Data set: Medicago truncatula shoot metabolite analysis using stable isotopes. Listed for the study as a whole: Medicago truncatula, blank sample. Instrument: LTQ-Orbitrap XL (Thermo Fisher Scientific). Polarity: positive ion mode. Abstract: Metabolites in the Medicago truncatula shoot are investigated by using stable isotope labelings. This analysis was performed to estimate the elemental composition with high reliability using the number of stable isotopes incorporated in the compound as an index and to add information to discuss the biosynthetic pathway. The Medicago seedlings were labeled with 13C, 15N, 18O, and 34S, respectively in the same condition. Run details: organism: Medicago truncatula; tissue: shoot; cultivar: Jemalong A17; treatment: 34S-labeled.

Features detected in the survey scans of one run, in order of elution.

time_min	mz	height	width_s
45.99	838.532	2.5e5	19
46.02	843.487	5.8e5	18
46.02	803.495	1.5e5	16
46.05	760.588	3.2e5	494
46.24	599.504	9.6e4	545
46.33	751.295	1.4e5	12
46.49	741.598	2.1e5	123
46.59	747.618	6.2e5	129
46.59	746.615	5.9e5	127
46.59	745.612	5.2e5	129
46.59	743.605	3.2e5	131
46.59	843.487	1.5e5	23
46.59	739.591	1.3e5	129
46.62	748.622	5.7e5	126
46.62	744.608	4.0e5	136
46.62	765.500	3.4e5	48
46.62	847.519	2.0e5	33
46.62	751.632	1.3e5	130
46.65	842.563	1.8e5	33
46.69	740.595	1.5e5	125
46.72	434.411	1.2e5	15
46.75	742.602	2.5e5	129
46.78	749.625	4.6e5	122
46.84	773.587	1.1e5	124
46.97	475.342	2.3e5	12
47.04	771.582	6.8e5	108
47.14	776.537	4.7e5	108
47.17	279.159	2.5e5	12
47.17	149.023	1.1e5	12
47.30	777.539	2.0e5	102
47.30	477.358	1.4e5	12
47.33	772.584	3.2e5	121
47.33	654.435	9.6e4	18
47.43	841.472	1.3e5	16
47.43	417.279	1.2e5	16
47.53	771.505	2.8e5	14
47.53	829.508	2.0e5	14
47.53	609.452	1.0e5	12
47.60	457.332	3.6e5	12
47.70	801.550	1.9e5	90
47.70	751.294	1.4e5	12
47.77	841.472	2.7e5	15
47.77	836.516	1.0e5	15
47.91	797.598	1.4e5	100
48.01	796.594	3.1e5	89
48.01	626.317	1.2e5	10
48.01	631.273	9.9e4	12
48.08	686.448	4.0e5	27
48.08	691.403	3.9e5	23
48.08	633.400	1.4e5	16
48.08	537.536	1.3e5	212
48.11	651.411	1.4e5	27
48.21	660.424	4.8e5	22
48.24	574.492	9.7e4	56
48.30	459.347	2.6e5	14
48.30	335.258	2.5e5	81
48.30	697.453	1.1e5	14
48.34	646.286	1.7e5	12
48.34	735.541	1.4e5	63
48.34	651.242	1.4e5	12
48.34	417.279	1.1e5	12
48.40	313.274	2.7e5	65
48.40	573.488	2.6e5	65
48.40	103.626	1.5e5	56
48.40	916.608	1.2e5	50
48.44	736.544	9.6e4	75
48.44	392.288	9.6e4	55
48.47	593.505	2.7e5	60
48.51	915.605	2.2e5	50
48.54	787.500	4.4e5	14
48.57	822.537	5.2e5	12
48.57	625.447	1.8e5	10
48.78	845.503	1.1e5	13
48.92	565.567	9.7e4	235
48.95	327.272	3.1e5	519
48.95	617.513	2.7e5	195
48.99	958.647	2.4e5	44
48.99	963.603	1.4e5	42
49.22	489.228	6.4e5	11
49.22	409.274	4.3e5	13
49.22	534.286	3.9e5	11
49.22	511.210	1.7e5	11
49.28	274.159	2.9e5	11
49.28	228.232	1.9e5	13
49.34	311.219	1.3e5	11
49.34	859.519	1.1e5	22
49.34	289.237	1.0e5	11
49.38	717.419	1.9e5	11
49.38	712.463	1.5e5	22
49.41	777.551	4.1e5	53
49.41	337.274	1.1e5	55
49.41	802.542	1.1e5	55
49.44	597.488	1.4e5	47
49.47	759.541	1.9e5	47
49.50	680.481	5.6e5	155
49.50	663.454	3.3e5	158
49.50	708.512	2.6e5	155
49.50	763.518	2.2e5	133
49.50	778.554	1.9e5	57
49.50	803.495	1.8e5	11
49.50	623.431	1.1e5	11
49.59	337.144	1.1e5	13
49.62	646.286	2.2e5	13
49.62	651.242	1.7e5	13
49.62	463.131	1.0e5	11
49.72	681.484	2.5e5	159
49.72	617.421	1.2e5	29
49.72	764.522	1.0e5	140
49.75	599.410	2.3e5	34
49.75	702.214	2.1e5	29
49.75	615.405	1.4e5	23
49.88	843.487	1.2e5	41
49.91	861.534	1.4e5	28
50.02	664.457	1.7e5	160
50.05	772.595	1.8e5	51
50.09	685.436	1.8e5	149
50.19	763.461	1.3e5	21
50.19	986.605	1.1e5	21
50.26	441.337	4.9e5	23
50.26	481.329	4.7e5	21
50.26	758.506	1.2e5	23
50.33	829.508	2.3e5	24
50.33	716.523	1.4e5	118
50.37	690.507	3.1e5	118
50.37	824.553	1.5e5	26
50.37	729.526	1.3e5	162
50.37	798.610	1.2e5	54
50.40	457.332	4.6e5	13
50.40	479.313	3.8e5	13
50.40	939.549	1.9e5	30
50.40	985.384	1.3e5	13
50.47	695.463	1.3e5	116
50.51	975.566	2.5e5	22
50.51	970.610	2.2e5	20
50.51	367.263	1.2e5	11
50.66	728.523	3.0e5	436
50.66	861.480	1.1e5	103
50.70	691.511	1.3e5	122
50.73	731.434	1.6e5	16
50.77	856.524	2.2e5	115
50.77	726.479	1.1e5	18
50.88	738.479	4.6e5	15
50.88	721.453	2.0e5	15
51.03	336.326	1.3e5	23
51.11	459.347	2.8e5	12
51.11	366.373	2.1e5	46
51.11	618.429	1.1e5	12
51.15	481.329	1.9e5	14
51.22	353.121	1.2e5	13
51.22	415.043	1.1e5	21
51.26	450.322	1.1e5	12
51.30	427.246	3.1e5	12
51.30	422.290	1.7e5	12
51.30	405.264	1.4e5	12
51.36	263.237	5.0e5	14
51.36	245.226	1.9e5	12
51.36	681.434	1.1e5	16
51.39	684.204	1.2e5	96
51.42	375.269	3.2e5	12
51.46	973.550	3.2e5	19
51.46	968.595	2.5e5	19
51.46	985.384	1.1e5	13
51.57	718.572	5.8e5	30
51.64	716.568	1.6e5	32
51.64	740.554	9.7e4	28
51.72	393.279	3.2e5	11
51.76	336.326	3.7e5	18
51.83	865.362	1.1e5	17
51.87	789.515	1.2e5	22
51.94	280.264	3.3e5	17
51.98	483.345	4.8e5	17
51.98	885.331	2.2e5	11
51.98	880.376	1.7e5	11
52.01	443.352	5.7e5	15
52.01	619.530	5.6e5	41
52.01	425.342	1.4e5	15
52.01	429.337	1.3e5	13
52.12	781.583	1.2e5	41
52.15	620.533	2.4e5	39
52.15	924.271	1.2e5	48
52.19	820.594	9.7e4	28
52.33	427.246	1.8e5	51
52.48	827.492	6.4e5	21
52.48	822.537	4.6e5	23
52.48	401.284	1.7e5	16
52.55	554.176	5.2e5	12
52.55	371.101	2.2e5	12
52.55	537.150	9.8e4	12
52.71	631.400	1.7e5	19
52.71	784.558	1.7e5	23
52.71	610.185	1.6e5	46
52.75	374.303	2.2e5	21
52.75	481.329	1.6e5	14
52.75	482.457	1.2e5	39
52.79	352.321	1.9e5	21
52.79	789.513	1.4e5	25
52.87	563.266	1.0e5	13
52.90	773.518	1.2e5	27
52.90	768.563	9.6e4	29
52.98	885.331	1.9e5	14
